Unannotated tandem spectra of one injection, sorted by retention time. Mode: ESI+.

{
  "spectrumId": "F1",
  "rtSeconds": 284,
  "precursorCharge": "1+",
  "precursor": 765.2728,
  "masses": [191.070, 193.086, 161.060, 209.081, 133.065, 455.168, 64.008, 192.076, 163.075, 131.049, 147.044, 177.055, 105.070, 179.070, 215.068, 216.076],
  "heights": [100, 56, 45, 13, 12, 10, 9, 8, 8, 7, 7, 6, 6, 6, 5, 4]
}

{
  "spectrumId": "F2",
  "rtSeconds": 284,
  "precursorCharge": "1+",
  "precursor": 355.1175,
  "masses": [135.044, 131.049, 161.060, 261.091, 289.085, 136.047],
  "heights": [100, 16, 10, 6, 5, 5]
}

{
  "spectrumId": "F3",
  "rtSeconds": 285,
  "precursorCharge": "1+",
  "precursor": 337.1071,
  "masses": [131.049, 161.060, 135.044, 261.091, 289.086, 319.096, 337.107, 176.047, 231.080, 177.054, 147.044, 259.075, 163.039, 175.039, 149.060, 132.052],
  "heights": [100, 81, 55, 39, 36, 15, 12, 10, 10, 9, 6, 5, 5, 4, 4, 4]
}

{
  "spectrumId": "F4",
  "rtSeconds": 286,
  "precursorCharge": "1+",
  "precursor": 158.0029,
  "masses": [106.992, 125.003, 97.008, 115.964, 78.998, 128.951, 117.960, 55.935, 74.938, 135.945, 76.934, 133.975, 146.961, 102.092],
  "heights": [100, 99, 32, 28, 19, 17, 16, 13, 10, 8, 5, 5, 5, 4]
}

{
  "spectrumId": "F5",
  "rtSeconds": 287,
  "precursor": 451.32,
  "masses": [95.086, 121.101, 135.117, 81.070, 107.086, 137.132, 149.132, 109.101, 203.179, 189.164, 147.117, 119.086, 133.101, 93.070, 161.133, 105.070, 177.164, 175.148, 69.070, 123.117, 185.133, 201.164, 227.143, 209.132, 199.148, 197.133, 237.164, 405.317, 173.133, 171.117, 169.101, 255.175, 145.101, 187.148, 131.085, 55.055],
  "heights": [100, 65, 63, 60, 53, 51, 44, 42, 38, 37, 35, 32, 31, 30, 28, 25, 24, 24, 23, 20, 20, 18, 17, 16, 16, 16, 14, 14, 9, 9, 8, 8, 8, 8, 7, 7]
}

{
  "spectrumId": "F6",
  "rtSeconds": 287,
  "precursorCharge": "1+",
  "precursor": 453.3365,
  "masses": [95.086, 109.101, 107.086, 121.101, 201.164, 175.148, 135.117, 187.148, 119.086, 81.070, 133.101, 149.132, 123.117, 159.117, 163.148, 161.132, 145.101, 147.117, 93.070, 189.164, 173.132, 185.132, 215.179, 203.179, 137.133, 213.164, 171.116, 69.070, 105.070, 177.164, 227.179, 199.148, 389.320, 64.005, 131.085, 435.325],
  "heights": [100, 93, 92, 68, 68, 64, 59, 54, 54, 54, 52, 50, 47, 44, 42, 42, 41, 41, 38, 37, 36, 35, 34, 31, 29, 29, 27, 27, 27, 27, 26, 25, 25, 24, 24, 23]
}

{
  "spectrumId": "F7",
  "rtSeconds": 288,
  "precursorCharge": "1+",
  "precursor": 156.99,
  "masses": [115.964, 125.003, 106.992, 74.938, 97.008, 133.975, 78.998, 92.948],
  "heights": [100, 82, 76, 31, 25, 17, 14, 9]
}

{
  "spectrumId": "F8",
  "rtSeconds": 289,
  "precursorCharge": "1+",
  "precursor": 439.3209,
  "masses": [95.086, 227.179, 121.101, 393.315, 109.101, 173.132, 119.086, 201.164, 107.086, 215.179, 133.101, 159.117, 245.190, 187.148, 135.117, 149.132, 175.148, 273.184, 147.117, 267.211, 145.101, 239.179, 171.117, 81.070, 241.195, 161.132, 213.164, 279.211, 163.148, 93.070, 199.148, 297.220, 157.101, 185.133, 257.189, 105.070],
  "heights": [100, 93, 81, 80, 78, 67, 66, 61, 56, 54, 53, 53, 52, 47, 45, 43, 43, 41, 41, 40, 39, 39, 37, 36, 36, 35, 33, 33, 31, 31, 31, 30, 29, 28, 25, 25]
}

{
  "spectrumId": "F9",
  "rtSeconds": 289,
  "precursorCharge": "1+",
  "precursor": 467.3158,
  "masses": [205.159, 187.148, 201.164, 95.086, 279.211, 119.086, 109.102, 175.148, 199.148, 163.112, 163.148, 159.117, 107.086, 173.133, 145.101, 133.101, 121.101, 421.311, 449.305, 177.164, 161.133, 215.143, 189.164, 203.143, 147.117, 351.304, 135.081, 467.319, 149.132, 375.305, 135.117, 281.226, 171.117, 93.070, 185.133, 217.159],
  "heights": [100, 93, 90, 64, 61, 61, 56, 51, 51, 48, 48, 48, 48, 46, 43, 41, 41, 40, 39, 38, 38, 35, 31, 28, 28, 27, 26, 25, 25, 25, 24, 21, 21, 20, 20, 20]
}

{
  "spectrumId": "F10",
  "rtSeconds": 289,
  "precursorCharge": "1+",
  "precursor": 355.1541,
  "masses": [135.044, 133.065, 161.060, 173.060, 131.049, 187.075, 149.060, 105.070, 136.049, 186.067],
  "heights": [100, 27, 22, 19, 18, 10, 6, 6, 5, 5]
}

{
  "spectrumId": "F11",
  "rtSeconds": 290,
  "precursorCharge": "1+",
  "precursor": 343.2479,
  "masses": [83.086, 95.086, 81.070, 69.071, 109.102, 135.117, 121.101, 97.102, 57.071, 67.055, 149.133, 57.034, 71.086, 107.086, 97.065, 93.070, 123.117, 125.096, 205.195, 55.055, 111.081, 139.112, 85.102, 163.148, 111.117, 153.127, 133.101, 63.945, 79.055, 240.232, 223.206, 167.143, 287.221, 83.050, 85.065, 115.076],
  "heights": [100, 94, 90, 86, 69, 67, 65, 61, 57, 54, 52, 48, 41, 41, 40, 36, 35, 34, 34, 30, 29, 29, 24, 22, 21, 21, 18, 15, 14, 14, 12, 11, 11, 10, 10, 9]
}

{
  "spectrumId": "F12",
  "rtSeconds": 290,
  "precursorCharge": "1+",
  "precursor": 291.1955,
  "masses": [57.071, 85.065, 137.096, 67.055, 95.050, 109.102, 81.070, 163.112, 207.138, 107.086, 245.190, 119.086, 145.101, 291.194, 179.107, 93.070, 95.086, 55.055, 121.101, 79.055, 189.128, 147.081, 97.102, 107.049, 105.070, 149.096, 125.097, 83.086, 273.185, 165.091, 131.086, 91.055, 135.117, 135.080, 123.081, 81.034],
  "heights": [100, 86, 27, 24, 23, 22, 18, 17, 17, 15, 14, 13, 13, 13, 13, 11, 11, 11, 11, 10, 9, 9, 9, 8, 8, 8, 8, 7, 7, 7, 7, 7, 7, 7, 7, 6]
}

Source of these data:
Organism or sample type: Euphorbiaceae
MS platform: Q-Exactive Plus
Preparation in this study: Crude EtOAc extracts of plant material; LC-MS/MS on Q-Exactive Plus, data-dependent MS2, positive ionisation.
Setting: New Caledonia
Extract: ethyl acetate
Material: plant crude extract
Method: Q-Exactive Plus, ddMS2, positive mode
Data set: New Caledonian Euphorbiaceae part2
